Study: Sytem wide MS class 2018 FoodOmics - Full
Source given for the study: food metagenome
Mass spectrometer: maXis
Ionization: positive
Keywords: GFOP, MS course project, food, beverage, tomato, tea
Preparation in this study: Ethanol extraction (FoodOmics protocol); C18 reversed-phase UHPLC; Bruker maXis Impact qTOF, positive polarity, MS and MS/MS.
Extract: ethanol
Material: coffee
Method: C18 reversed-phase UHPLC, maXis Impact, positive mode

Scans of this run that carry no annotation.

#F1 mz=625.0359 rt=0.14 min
moz: [393.9692, 455.9868, 475.9931, 477.9894, 540.0057, 558.0170, 622.0287, 623.0320]
h: [2, 2, 2, 4, 11, 4, 100, 17]

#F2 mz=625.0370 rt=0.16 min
moz: [393.9703, 455.9876, 475.9936, 477.9884, 540.0063, 558.0170, 622.0293, 623.0321]
h: [3, 2, 3, 4, 12, 4, 100, 17]

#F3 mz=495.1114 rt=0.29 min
moz: [136.0624, 138.0576, 204.1036, 303.0441, 335.0921, 347.0845, 446.1387, 493.1626, 495.1097]
h: [8, 5, 6, 7, 5, 4, 5, 4, 100]

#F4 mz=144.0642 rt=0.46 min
moz: [70.9960, 80.0495, 86.0189, 98.0047, 99.0271, 112.0215, 113.0294, 114.0340, 115.0275, 126.0373, 127.0397]
h: [3, 3, 2, 2, 2, 36, 100, 6, 2, 25, 3]

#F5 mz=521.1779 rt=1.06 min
moz: [163.0389, 164.0448, 167.0823, 168.0868, 256.0992, 273.0933, 273.1231, 274.1302, 301.1151, 329.1112, 337.0938, 347.1245, 348.1304, 521.1762]
h: [21, 7, 100, 17, 10, 8, 54, 17, 17, 7, 8, 29, 12, 16]

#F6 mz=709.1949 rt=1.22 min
moz: [163.0389, 195.0856, 255.0667, 256.0695, 265.0461, 269.0758, 283.0589, 284.0605, 295.0624, 297.0768, 301.0692, 313.0730, 325.0706, 343.0809]
h: [33, 8, 62, 12, 12, 9, 100, 12, 29, 14, 12, 8, 23, 22]

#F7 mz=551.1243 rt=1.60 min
moz: [135.0431, 138.0659, 145.0289, 163.0387, 164.0423, 195.0874, 196.0925, 197.1283, 198.1313, 267.0375, 345.0478, 405.0681, 411.0580, 429.0659]
h: [5, 4, 5, 100, 8, 49, 3, 21, 3, 3, 3, 3, 2, 3]

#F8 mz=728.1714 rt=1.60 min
moz: [163.0391, 164.0415, 215.0524, 359.0745, 374.0766, 377.0843, 378.0874, 405.0751, 411.0585, 429.0702, 585.1175]
h: [31, 4, 10, 4, 9, 100, 11, 2, 2, 3, 3]

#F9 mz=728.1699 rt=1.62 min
moz: [163.0387, 164.0425, 215.0532, 345.0494, 359.0729, 374.0758, 377.0843, 378.0869]
h: [27, 2, 11, 2, 3, 9, 100, 13]

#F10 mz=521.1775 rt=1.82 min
moz: [111.0930, 139.0849, 163.0394, 164.0420, 167.0810, 168.0847, 245.0896, 273.1235, 347.1254]
h: [8, 11, 32, 8, 100, 12, 5, 10, 4]

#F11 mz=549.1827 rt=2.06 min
moz: [138.0663, 163.0389, 164.0423, 195.0876, 196.0906]
h: [6, 24, 3, 100, 12]

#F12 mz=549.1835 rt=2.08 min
moz: [138.0662, 163.0391, 164.0421, 195.0877, 196.0905]
h: [5, 24, 3, 100, 11]

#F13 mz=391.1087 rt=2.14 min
moz: [138.0664, 163.0381, 195.0876, 196.0898, 273.0261]
h: [17, 5, 100, 11, 2]

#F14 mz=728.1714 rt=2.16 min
moz: [163.0389, 164.0421, 195.0875, 359.0729, 374.0770, 377.0847, 378.0890, 585.1139]
h: [30, 3, 2, 2, 4, 100, 12, 3]

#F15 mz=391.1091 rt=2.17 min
moz: [110.0718, 138.0665, 145.0283, 163.0389, 195.0871, 196.0917, 212.9855, 231.0157, 255.0161, 273.0287]
h: [2, 16, 2, 11, 100, 10, 2, 2, 3, 3]

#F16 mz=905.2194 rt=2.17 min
moz: [163.0386, 164.0426, 195.0876, 357.0051, 374.0762, 387.0371, 517.1359, 549.0688, 551.1248, 551.6250, 552.1271, 585.1137, 747.1454, 748.1454]
h: [100, 8, 46, 18, 64, 14, 10, 12, 43, 26, 16, 24, 24, 12]

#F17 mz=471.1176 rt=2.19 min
moz: [138.0558, 163.0398, 164.0426, 195.0883, 212.9835, 230.9951, 318.9887, 332.0143, 333.0266, 334.0133, 335.0205, 336.0281, 352.0250, 429.0697]
h: [5, 33, 6, 16, 10, 13, 10, 14, 6, 100, 68, 5, 7, 8]

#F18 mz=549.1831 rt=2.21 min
moz: [138.0661, 163.0391, 164.0419, 195.0879, 196.0904]
h: [5, 31, 4, 100, 10]

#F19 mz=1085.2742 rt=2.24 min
moz: [163.0389, 374.0767, 377.0847, 378.0879, 379.0926, 551.1237, 747.1447, 748.1509]
h: [13, 3, 100, 17, 3, 2, 6, 2]

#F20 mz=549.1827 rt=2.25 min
moz: [135.0439, 138.0657, 145.0298, 163.0388, 164.0419, 193.0485, 195.0877, 196.0907, 429.0692]
h: [4, 5, 3, 60, 7, 2, 100, 11, 4]

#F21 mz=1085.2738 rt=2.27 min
moz: [163.0388, 374.0759, 377.0847, 378.0883, 379.0912, 747.1438]
h: [15, 3, 100, 18, 3, 7]

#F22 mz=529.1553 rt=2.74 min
moz: [135.0438, 138.0653, 145.0279, 163.0390, 164.0416, 194.0780, 195.0879, 196.0914]
h: [9, 3, 7, 100, 11, 2, 58, 4]

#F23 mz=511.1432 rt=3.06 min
moz: [110.0730, 135.0456, 145.0296, 147.0429, 163.0386, 164.0433, 193.0522, 199.0994, 201.0547, 508.1999, 509.1244, 509.1830, 509.2333]
h: [5, 6, 13, 6, 100, 9, 5, 5, 6, 6, 5, 8, 14]

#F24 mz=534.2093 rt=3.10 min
moz: [137.0238, 147.0429, 163.0383, 177.0551, 195.0883, 215.0338, 265.0479, 283.0598, 284.0645, 307.0610, 325.0700, 326.0729, 532.1893, 534.2086]
h: [28, 12, 25, 7, 28, 26, 11, 100, 18, 8, 95, 16, 8, 45]

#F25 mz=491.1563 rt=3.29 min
moz: [137.0229, 137.0588, 138.0273, 161.0580, 163.0401, 189.0563, 207.0672, 211.1434, 242.0570, 257.0807, 271.0945, 272.1011, 297.0738, 488.1842]
h: [100, 5, 10, 9, 16, 16, 5, 5, 6, 14, 9, 5, 19, 6]

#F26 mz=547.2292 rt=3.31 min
moz: [163.0393, 177.0542, 178.0577, 190.0899, 195.0803, 211.1437, 212.1459, 269.0837, 300.1218, 365.1079, 527.1637, 544.2119, 544.2994, 545.2115]
h: [17, 5, 6, 4, 3, 100, 11, 5, 4, 5, 4, 10, 4, 8]

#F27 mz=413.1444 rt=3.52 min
moz: [107.0489, 117.0352, 135.0433, 136.0462, 145.0287, 163.0389, 164.0425, 179.0149, 221.0819]
h: [2, 5, 18, 2, 16, 100, 10, 2, 5]

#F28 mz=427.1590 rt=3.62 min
moz: [117.0341, 145.0285, 149.0608, 163.0386, 177.0536, 178.0587, 235.0916, 246.1121, 267.1547, 302.1023, 424.1748, 425.1339, 425.2550, 427.1577]
h: [14, 44, 12, 17, 100, 14, 10, 5, 6, 5, 7, 6, 7, 10]

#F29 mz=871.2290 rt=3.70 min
moz: [135.0432, 145.0270, 163.0393, 164.0423, 217.0687, 255.0680, 283.0607, 301.0678, 319.0824, 325.0706, 337.0953, 343.0798, 517.1357, 518.1364]
h: [5, 5, 100, 7, 4, 6, 26, 5, 4, 17, 9, 8, 12, 7]

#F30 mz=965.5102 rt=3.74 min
moz: [145.0493, 163.0599, 229.1220, 239.1796, 257.1541, 267.1743, 285.1851, 286.1886, 287.1919, 303.1956, 304.1989]
h: [4, 4, 4, 8, 4, 2, 100, 21, 2, 44, 10]
